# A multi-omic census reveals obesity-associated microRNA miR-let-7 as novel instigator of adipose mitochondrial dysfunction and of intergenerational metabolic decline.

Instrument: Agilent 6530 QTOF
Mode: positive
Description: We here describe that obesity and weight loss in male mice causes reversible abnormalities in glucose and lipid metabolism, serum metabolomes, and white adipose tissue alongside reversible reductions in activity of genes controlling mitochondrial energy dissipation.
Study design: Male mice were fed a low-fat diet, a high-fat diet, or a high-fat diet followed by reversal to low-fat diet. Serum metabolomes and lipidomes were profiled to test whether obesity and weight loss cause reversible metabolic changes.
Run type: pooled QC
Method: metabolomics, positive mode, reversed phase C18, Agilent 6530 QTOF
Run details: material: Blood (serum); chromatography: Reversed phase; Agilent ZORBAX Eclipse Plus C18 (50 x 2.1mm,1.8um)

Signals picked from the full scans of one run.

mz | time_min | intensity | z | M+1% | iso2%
147.113 | 8.69 | 7.1e2 | - | - | -
327.197 | 8.69 | 6.7e2 | - | - | -
131.160 | 8.69 | 6.6e2 | - | - | -
425.299 | 8.69 | 6.1e2 | - | - | -
182.190 | 8.69 | 1.8e3 | - | - | -
184.987 | 8.69 | 1.4e3 | - | - | -
999.693 | 8.69 | 1.1e3 | - | - | -
102.211 | 8.69 | 8.6e2 | - | - | -
104.958 | 8.69 | 7.0e2 | - | - | -
598.628 | 8.70 | 1.0e3 | - | - | -
136.053 | 8.70 | 9.8e2 | - | - | -
895.494 | 8.70 | 6.1e2 | - | - | -
920.687 | 8.70 | 5.8e2 | - | - | -
984.715 | 8.70 | 6.8e2 | - | - | -
758.220 | 8.70 | 6.1e2 | 1 | 69 | -
679.480 | 8.70 | 5.9e2 | - | - | -
140.067 | 8.70 | 5.9e2 | - | - | -
195.124 | 8.71 | 1.3e3 | - | - | -
274.275 | 8.71 | 1.1e3 | - | - | -
229.272 | 8.71 | 1.1e3 | - | - | -
450.328 | 8.71 | 9.3e2 | - | - | -
901.428 | 8.71 | 8.8e2 | - | - | -
361.222 | 8.71 | 1.0e3 | - | - | -
992.739 | 8.71 | 9.1e2 | 1 | 54 | -
393.294 | 8.71 | 7.3e2 | - | - | -
487.174 | 8.71 | 6.9e2 | - | - | -
384.207 | 8.71 | 6.1e2 | - | - | -
271.157 | 8.72 | 9.9e2 | - | - | -
634.454 | 8.72 | 7.9e2 | - | - | -
694.147 | 8.72 | 6.5e2 | - | - | -
370.246 | 8.72 | 6.1e2 | - | - | -
230.245 | 8.72 | 5.8e2 | - | - | -
1014.682 | 8.72 | 7.7e2 | 1 | 81 | -
104.959 | 8.72 | 6.6e2 | - | - | -
922.777 | 8.72 | 6.3e2 | - | - | -
456.301 | 8.73 | 8.3e2 | - | - | -
171.069 | 8.73 | 8.0e2 | - | - | -
392.287 | 8.73 | 7.3e2 | - | - | -
349.235 | 8.74 | 1.4e3 | - | - | -
413.307 | 8.74 | 8.8e2 | - | - | -
116.107 | 8.74 | 6.7e2 | - | - | -
876.661 | 8.74 | 6.3e2 | - | - | -
115.079 | 8.74 | 6.2e2 | - | - | -
279.164 | 8.74 | 6.0e2 | - | - | -
997.692 | 8.74 | 1.9e3 | - | - | -
102.078 | 8.74 | 6.2e2 | - | - | -
599.631 | 8.74 | 6.0e2 | - | - | -
179.131 | 8.74 | 6.0e2 | - | - | -
992.748 | 8.75 | 9.9e2 | - | - | -
406.293 | 8.75 | 8.6e2 | - | - | -
900.441 | 8.75 | 8.5e2 | - | - | -
194.149 | 8.75 | 6.5e2 | - | - | -
722.506 | 8.76 | 1.3e3 | - | - | -
239.150 | 8.76 | 9.2e2 | - | - | -
974.809 | 8.76 | 6.7e2 | - | - | -
356.348 | 8.76 | 5.9e2 | - | - | -
684.558 | 8.76 | 5.8e2 | - | - | -
1011.667 | 8.77 | 8.8e2 | - | - | -
370.254 | 8.77 | 8.6e2 | - | - | -
284.331 | 8.77 | 7.6e2 | - | - | -
1000.701 | 8.77 | 6.3e2 | - | - | -
274.273 | 8.77 | 9.6e2 | - | - | -
459.275 | 8.77 | 8.6e2 | - | - | -
327.193 | 8.77 | 7.3e2 | - | - | -
509.281 | 8.77 | 6.7e2 | - | - | -
985.708 | 8.77 | 6.1e2 | - | - | -
261.132 | 8.78 | 1.7e3 | - | - | -
360.345 | 8.78 | 9.0e2 | - | - | -
770.844 | 8.78 | 8.5e2 | - | - | -
760.571 | 8.78 | 8.0e2 | - | - | -
194.151 | 8.78 | 7.2e2 | - | - | -
329.199 | 8.78 | 6.9e2 | - | - | -
405.298 | 8.79 | 2.4e3 | - | - | -
998.695 | 8.79 | 1.1e3 | - | - | -
239.148 | 8.79 | 8.5e2 | - | - | -
760.585 | 8.79 | 6.6e2 | 1 | 74 | -
413.320 | 8.79 | 1.0e3 | - | - | -
716.122 | 8.79 | 7.3e2 | - | - | -
171.069 | 8.79 | 7.2e2 | - | - | -
108.076 | 8.79 | 6.7e2 | - | - | -
349.239 | 8.80 | 1.2e3 | - | - | -
100.185 | 8.80 | 1.2e3 | - | - | -
178.124 | 8.80 | 9.5e2 | - | - | -
200.236 | 8.80 | 7.5e2 | - | - | -
832.637 | 8.80 | 6.8e2 | 1 | 52 | -
362.333 | 8.80 | 5.9e2 | - | - | -
435.340 | 8.81 | 1.3e3 | - | - | -
716.550 | 8.81 | 1.0e3 | - | - | -
810.552 | 8.81 | 9.6e2 | - | - | -
104.039 | 8.81 | 8.4e2 | - | - | -
313.175 | 8.81 | 6.6e2 | - | - | -
993.741 | 8.81 | 6.2e2 | - | - | -
341.271 | 8.81 | 5.9e2 | - | - | -
452.519 | 8.81 | 1.3e3 | - | - | -
273.168 | 8.81 | 1.2e3 | - | - | -
341.360 | 8.81 | 8.1e2 | - | - | -
678.474 | 8.82 | 1.1e3 | - | - | -
429.300 | 8.82 | 7.1e2 | - | - | -
326.877 | 8.82 | 6.4e2 | - | - | -
309.130 | 8.82 | 6.3e2 | - | - | -
426.312 | 8.82 | 1.3e3 | - | - | -
672.521 | 8.82 | 1.3e3 | - | - | -
118.086 | 8.82 | 8.0e2 | - | - | -
503.156 | 8.82 | 7.5e2 | - | - | -
328.387 | 8.82 | 6.1e2 | - | - | -
122.095 | 8.83 | 1.9e3 | - | - | -
468.408 | 8.83 | 9.6e2 | - | - | -
425.350 | 8.83 | 7.4e2 | - | - | -
294.181 | 8.85 | 1.1e3 | - | - | -
1000.690 | 8.85 | 6.3e2 | - | - | -
422.327 | 8.86 | 2.0e3 | - | - | -
628.495 | 8.86 | 1.9e3 | - | - | -
448.349 | 8.86 | 1.1e3 | - | - | -
425.216 | 8.86 | 2.1e3 | - | - | -
403.232 | 8.86 | 1.6e3 | - | - | -
788.605 | 8.86 | 7.3e2 | - | - | -
679.482 | 8.86 | 6.2e2 | - | - | -
328.382 | 8.87 | 1.1e3 | - | - | -
329.185 | 8.87 | 9.9e2 | - | - | -
332.332 | 8.87 | 8.7e2 | - | - | -
383.200 | 8.87 | 7.9e2 | - | - | -
186.981 | 8.87 | 7.2e2 | - | - | -
457.163 | 8.87 | 6.4e2 | - | - | -
270.316 | 8.87 | 5.8e2 | - | - | -
147.983 | 8.87 | 2.0e3 | - | - | -
702.862 | 8.87 | 1.2e3 | - | - | -
393.300 | 8.87 | 1.1e3 | - | - | -
456.308 | 8.87 | 1.0e3 | - | - | -
634.452 | 8.87 | 9.3e2 | - | - | -
629.500 | 8.87 | 7.9e2 | - | - | -
992.744 | 8.87 | 7.0e2 | - | - | -
212.123 | 8.87 | 6.4e2 | - | - | -
498.902 | 8.88 | 2.2e3 | - | - | -
584.472 | 8.88 | 2.1e3 | 1 | 47 | -
766.531 | 8.88 | 1.4e3 | 1 | 38 | -
473.267 | 8.88 | 1.0e3 | - | - | -
304.300 | 8.88 | 1.0e3 | - | - | -
298.345 | 8.88 | 9.5e2 | - | - | -
590.429 | 8.88 | 9.3e2 | - | - | -
744.579 | 8.88 | 6.4e2 | - | - | -
443.306 | 8.89 | 1.9e3 | - | - | -
998.689 | 8.89 | 1.2e3 | - | - | -
378.902 | 8.89 | 8.1e2 | - | - | -
167.034 | 8.89 | 8.1e2 | - | - | -
434.203 | 8.89 | 7.3e2 | - | - | -
143.961 | 8.89 | 6.8e2 | - | - | -
664.460 | 8.89 | 6.3e2 | - | - | -
159.026 | 8.89 | 2.9e3 | - | - | -
227.125 | 8.89 | 2.5e3 | - | - | -
959.967 | 8.89 | 2.5e3 | 1 | 17 | -
485.192 | 8.89 | 2.3e3 | 1 | 28 | -
261.132 | 8.89 | 1.7e3 | - | - | -
501.166 | 8.89 | 1.5e3 | - | - | -
136.058 | 8.89 | 1.3e3 | - | - | -
383.205 | 8.89 | 1.2e3 | - | - | -
173.079 | 8.89 | 1.0e3 | - | - | -
873.620 | 8.89 | 9.3e2 | 1 | 62 | -
487.177 | 8.89 | 8.7e2 | - | - | -
455.306 | 8.90 | 2.7e3 | - | - | -
944.996 | 8.90 | 1.3e3 | - | - | -
678.475 | 8.90 | 1.2e3 | - | - | -
102.210 | 8.90 | 7.8e2 | - | - | -
723.506 | 8.90 | 6.3e2 | - | - | -
385.291 | 8.90 | 6.2e2 | - | - | -
540.446 | 8.90 | 2.6e3 | - | - | -
566.889 | 8.90 | 2.0e3 | - | - | -
663.454 | 8.90 | 9.6e2 | - | - | -
546.399 | 8.90 | 8.5e2 | - | - | -
514.876 | 8.90 | 6.6e2 | - | - | -
589.424 | 8.90 | 6.2e2 | - | - | -
406.310 | 8.91 | 1.1e3 | - | - | -
770.850 | 8.91 | 1.1e3 | - | - | -
352.336 | 8.91 | 9.7e2 | - | - | -
471.279 | 8.91 | 8.3e2 | - | - | -
679.473 | 8.91 | 6.3e2 | - | - | -
414.319 | 8.92 | 8.5e2 | - | - | -
561.371 | 8.92 | 6.7e2 | - | - | -
974.818 | 8.92 | 6.6e2 | - | - | -
217.105 | 8.92 | 2.5e3 | - | - | -
501.377 | 8.92 | 2.0e3 | 1 | 33 | -
273.169 | 8.92 | 1.3e3 | - | - | -
482.218 | 8.92 | 7.2e2 | - | - | -
385.277 | 8.92 | 7.0e2 | - | - | -
565.321 | 8.92 | 6.6e2 | - | - | -
369.297 | 8.93 | 2.8e3 | - | - | -
360.343 | 8.93 | 8.7e2 | - | - | -
116.106 | 8.93 | 6.8e2 | - | - | -
545.404 | 8.93 | 6.7e2 | - | - | -
590.425 | 8.93 | 6.4e2 | - | - | -
1000.698 | 8.93 | 5.8e2 | - | - | -
364.342 | 8.93 | 1.8e3 | - | - | -
328.381 | 8.93 | 8.0e2 | - | - | -
487.171 | 8.93 | 7.3e2 | - | - | -
139.121 | 8.93 | 6.1e2 | - | - | -
239.151 | 8.94 | 1.0e3 | - | - | -
838.838 | 8.94 | 9.3e2 | - | - | -
347.311 | 8.94 | 7.8e2 | - | - | -
459.272 | 8.94 | 7.6e2 | - | - | -
309.134 | 8.94 | 6.7e2 | - | - | -
941.698 | 8.95 | 7.1e2 | - | - | -
700.566 | 8.95 | 6.9e2 | - | - | -
656.533 | 8.95 | 5.8e2 | - | - | -
243.133 | 8.95 | 7.1e2 | - | - | -
385.189 | 8.95 | 6.5e2 | - | - | -
424.364 | 8.95 | 6.4e2 | - | - | -
102.210 | 8.96 | 8.0e2 | - | - | -
200.236 | 8.96 | 7.7e2 | - | - | -
167.036 | 8.96 | 6.8e2 | - | - | -
582.859 | 8.96 | 6.1e2 | - | - | -
257.304 | 8.96 | 1.5e3 | - | - | -
136.057 | 8.96 | 9.6e2 | - | - | -
343.375 | 8.96 | 7.9e2 | - | - | -
128.150 | 8.97 | 1.0e3 | - | - | -
540.441 | 8.97 | 8.1e2 | - | - | -
694.139 | 8.97 | 7.3e2 | - | - | -
894.487 | 8.97 | 8.6e2 | - | - | -
974.813 | 8.97 | 8.4e2 | - | - | -
984.724 | 8.97 | 6.8e2 | - | - | -
332.329 | 8.98 | 1.0e3 | - | - | -
140.069 | 8.98 | 6.0e2 | - | - | -
969.727 | 8.98 | 5.9e2 | - | - | -
144.034 | 9.00 | 9.1e2 | - | - | -
466.531 | 9.00 | 8.7e2 | - | - | -
456.312 | 9.00 | 7.5e2 | - | - | -
239.154 | 9.00 | 6.8e2 | - | - | -
273.167 | 9.01 | 1.3e3 | - | - | -
702.869 | 9.01 | 1.1e3 | - | - | -
150.029 | 9.01 | 8.6e2 | - | - | -
118.121 | 9.01 | 6.4e2 | - | - | -
143.959 | 9.01 | 9.3e2 | - | - | -
503.145 | 9.01 | 7.5e2 | - | - | -
482.224 | 9.01 | 6.0e2 | - | - | -
406.203 | 9.02 | 2.4e3 | - | - | -
276.166 | 9.02 | 1.1e3 | - | - | -
418.303 | 9.02 | 1.0e3 | - | - | -
481.248 | 9.02 | 8.2e2 | - | - | -
118.123 | 9.02 | 6.7e2 | - | - | -
941.710 | 9.02 | 6.3e2 | - | - | -
1042.789 | 9.02 | 6.0e2 | - | - | -
104.106 | 9.02 | 1.5e3 | - | - | -
294.180 | 9.02 | 1.2e3 | - | - | -
360.343 | 9.02 | 9.7e2 | - | - | -
271.158 | 9.02 | 8.0e2 | - | - | -
383.210 | 9.02 | 7.4e2 | - | - | -
446.890 | 9.03 | 7.2e2 | - | - | -
405.299 | 9.03 | 2.2e3 | - | - | -
194.148 | 9.03 | 7.0e2 | - | - | -
131.164 | 9.03 | 6.2e2 | - | - | -
992.736 | 9.03 | 5.9e2 | - | - | -
100.156 | 9.04 | 2.2e3 | - | - | -
407.207 | 9.04 | 1.1e3 | - | - | -
999.688 | 9.04 | 8.9e2 | - | - | -
434.194 | 9.04 | 8.1e2 | - | - | -
425.356 | 9.04 | 7.9e2 | - | - | -
509.287 | 9.04 | 7.7e2 | - | - | -
1000.715 | 9.04 | 7.1e2 | - | - | -
332.209 | 9.04 | 6.9e2 | - | - | -
1011.665 | 9.04 | 6.1e2 | - | - | -
873.626 | 9.04 | 6.0e2 | - | - | -
568.472 | 9.04 | 5.8e2 | - | - | -
417.300 | 9.05 | 2.4e3 | - | - | -
391.284 | 9.05 | 1.8e3 | 1 | 38 | -
242.926 | 9.05 | 1.2e3 | - | - | -
435.339 | 9.05 | 1.0e3 | - | - | -
284.331 | 9.05 | 7.2e2 | - | - | -
421.482 | 9.05 | 7.0e2 | - | - | -
102.080 | 9.05 | 7.0e2 | - | - | -
341.363 | 9.05 | 6.9e2 | - | - | -
486.193 | 9.05 | 6.2e2 | - | - | -
439.287 | 9.05 | 5.8e2 | - | - | -
427.291 | 9.05 | 8.5e2 | - | - | -
458.277 | 9.06 | 1.8e3 | - | - | -
294.939 | 9.06 | 1.2e3 | - | - | -
90.507 | 9.06 | 7.2e2 | - | - | -
263.076 | 9.06 | 1.8e3 | - | - | -
251.048 | 9.06 | 1.6e3 | - | - | -
124.087 | 9.06 | 1.2e3 | - | - | -
435.332 | 9.06 | 1.1e3 | - | - | -
159.027 | 9.06 | 9.5e2 | - | - | -
766.520 | 9.06 | 8.6e2 | - | - | -
362.926 | 9.07 | 2.0e3 | - | - | -
147.078 | 9.07 | 1.4e3 | - | - | -
195.122 | 9.07 | 9.5e2 | - | - | -
456.310 | 9.07 | 8.6e2 | - | - | -
271.155 | 9.07 | 8.1e2 | - | - | -
582.867 | 9.07 | 6.8e2 | - | - | -
327.194 | 9.08 | 1.5e3 | - | - | -
150.028 | 9.08 | 1.0e3 | - | - | -
900.435 | 9.08 | 7.1e2 | - | - | -
906.820 | 9.08 | 6.8e2 | - | - | -
702.865 | 9.08 | 1.2e3 | - | - | -
368.423 | 9.08 | 1.0e3 | - | - | -
326.522 | 9.08 | 9.4e2 | - | - | -
64.104 | 9.08 | 8.3e2 | - | - | -
147.109 | 9.08 | 8.1e2 | - | - | -
429.317 | 9.08 | 6.1e2 | - | - | -
90.936 | 9.09 | 1.0e3 | - | - | -
128.149 | 9.09 | 9.0e2 | - | - | -
143.959 | 9.09 | 7.6e2 | - | - | -
487.172 | 9.09 | 6.5e2 | - | - | -
370.247 | 9.09 | 6.4e2 | - | - | -
243.132 | 9.09 | 6.0e2 | - | - | -
766.530 | 9.10 | 9.5e2 | - | - | -
459.279 | 9.10 | 9.3e2 | - | - | -
983.712 | 9.10 | 9.2e2 | - | - | -
150.116 | 9.10 | 6.5e2 | - | - | -
424.363 | 9.10 | 6.1e2 | - | - | -
407.200 | 9.10 | 8.9e2 | - | - | -
276.168 | 9.11 | 1.3e3 | - | - | -
195.125 | 9.11 | 1.2e3 | - | - | -
378.899 | 9.11 | 8.6e2 | - | - | -
239.150 | 9.11 | 8.5e2 | - | - | -
270.975 | 9.11 | 7.1e2 | - | - | -
941.700 | 9.11 | 7.0e2 | - | - | -
340.359 | 9.11 | 2.6e3 | 1 | 32 | -
435.338 | 9.11 | 1.1e3 | - | - | -
149.123 | 9.11 | 7.7e2 | - | - | -
173.075 | 9.11 | 5.9e2 | - | - | -
441.459 | 9.12 | 1.5e3 | - | - | -
257.305 | 9.12 | 1.3e3 | - | - | -
360.342 | 9.12 | 1.1e3 | - | - | -
434.201 | 9.12 | 7.7e2 | - | - | -
922.778 | 9.12 | 5.9e2 | - | - | -
678.475 | 9.12 | 9.2e2 | - | - | -
915.416 | 9.12 | 8.6e2 | 1 | 60 | -
104.038 | 9.12 | 8.5e2 | - | - | -
481.239 | 9.12 | 8.4e2 | - | - | -
448.353 | 9.12 | 8.2e2 | - | - | -
873.617 | 9.12 | 7.1e2 | - | - | -
718.833 | 9.12 | 5.8e2 | - | - | -
284.330 | 9.13 | 7.9e2 | - | - | -
509.280 | 9.13 | 7.7e2 | - | - | -
341.365 | 9.13 | 7.0e2 | - | - | -
984.715 | 9.13 | 6.4e2 | - | - | -
716.127 | 9.13 | 6.3e2 | - | - | -
398.238 | 9.13 | 6.2e2 | - | - | -
810.554 | 9.13 | 8.7e2 | - | - | -
304.296 | 9.13 | 7.9e2 | - | - | -
108.078 | 9.13 | 7.7e2 | - | - | -
356.351 | 9.13 | 6.3e2 | - | - | -
1000.704 | 9.13 | 6.1e2 | - | - | -
103.131 | 9.14 | 1.8e3 | - | - | -
147.077 | 9.14 | 1.4e3 | - | - | -
294.176 | 9.14 | 9.4e2 | - | - | -
135.002 | 9.14 | 9.3e2 | - | - | -
147.113 | 9.14 | 7.4e2 | - | - | -
590.423 | 9.14 | 6.0e2 | - | - | -
229.272 | 9.15 | 1.1e3 | - | - | -
159.022 | 9.15 | 9.4e2 | - | - | -
398.232 | 9.15 | 6.9e2 | - | - | -
664.454 | 9.15 | 6.0e2 | - | - | -
581.296 | 9.15 | 5.8e2 | - | - | -
158.152 | 9.15 | 9.6e2 | - | - | -
329.188 | 9.15 | 8.0e2 | - | - | -
560.366 | 9.15 | 6.7e2 | - | - | -
998.696 | 9.16 | 1.2e3 | - | - | -
352.334 | 9.16 | 9.6e2 | - | - | -
422.324 | 9.16 | 2.0e3 | - | - | -
294.180 | 9.16 | 1.0e3 | - | - | -
448.344 | 9.16 | 7.8e2 | - | - | -
679.475 | 9.16 | 6.5e2 | - | - | -
90.507 | 9.17 | 9.2e2 | - | - | -
131.161 | 9.17 | 8.8e2 | - | - | -
456.319 | 9.17 | 8.2e2 | - | - | -
108.080 | 9.17 | 6.6e2 | - | - | -
100.156 | 9.17 | 2.0e3 | - | - | -
722.505 | 9.17 | 1.1e3 | - | - | -
352.340 | 9.17 | 9.1e2 | - | - | -
441.524 | 9.17 | 8.7e2 | - | - | -
309.131 | 9.17 | 6.5e2 | - | - | -
391.286 | 9.17 | 6.5e2 | - | - | -
136.054 | 9.18 | 9.7e2 | - | - | -
124.085 | 9.18 | 8.3e2 | - | - | -
1011.671 | 9.18 | 7.3e2 | - | - | -
298.349 | 9.18 | 1.0e3 | - | - | -
992.743 | 9.18 | 6.4e2 | - | - | -
417.297 | 9.19 | 2.1e3 | - | - | -
242.924 | 9.19 | 1.3e3 | - | - | -
426.316 | 9.19 | 1.2e3 | - | - | -
501.169 | 9.19 | 1.2e3 | - | - | -
999.694 | 9.19 | 1.0e3 | - | - | -
167.034 | 9.19 | 7.0e2 | - | - | -
482.398 | 9.19 | 6.4e2 | - | - | -
104.959 | 9.19 | 5.9e2 | - | - | -
565.321 | 9.19 | 1.2e3 | - | - | -
100.185 | 9.19 | 1.1e3 | - | - | -
116.106 | 9.19 | 7.7e2 | - | - | -
634.451 | 9.20 | 8.1e2 | - | - | -
284.327 | 9.20 | 7.5e2 | - | - | -
385.185 | 9.20 | 6.5e2 | - | - | -
485.193 | 9.21 | 1.6e3 | 1 | 35 | -
147.080 | 9.21 | 1.4e3 | - | - | -
480.547 | 9.21 | 7.2e2 | - | - | -
343.377 | 9.21 | 6.2e2 | - | - | -
455.305 | 9.21 | 2.0e3 | - | - | -
294.939 | 9.21 | 1.4e3 | - | - | -
1013.671 | 9.21 | 1.3e3 | 1 | 67 | -
459.283 | 9.21 | 8.7e2 | - | - | -
509.285 | 9.21 | 8.5e2 | - | - | -
147.110 | 9.21 | 7.7e2 | - | - | -
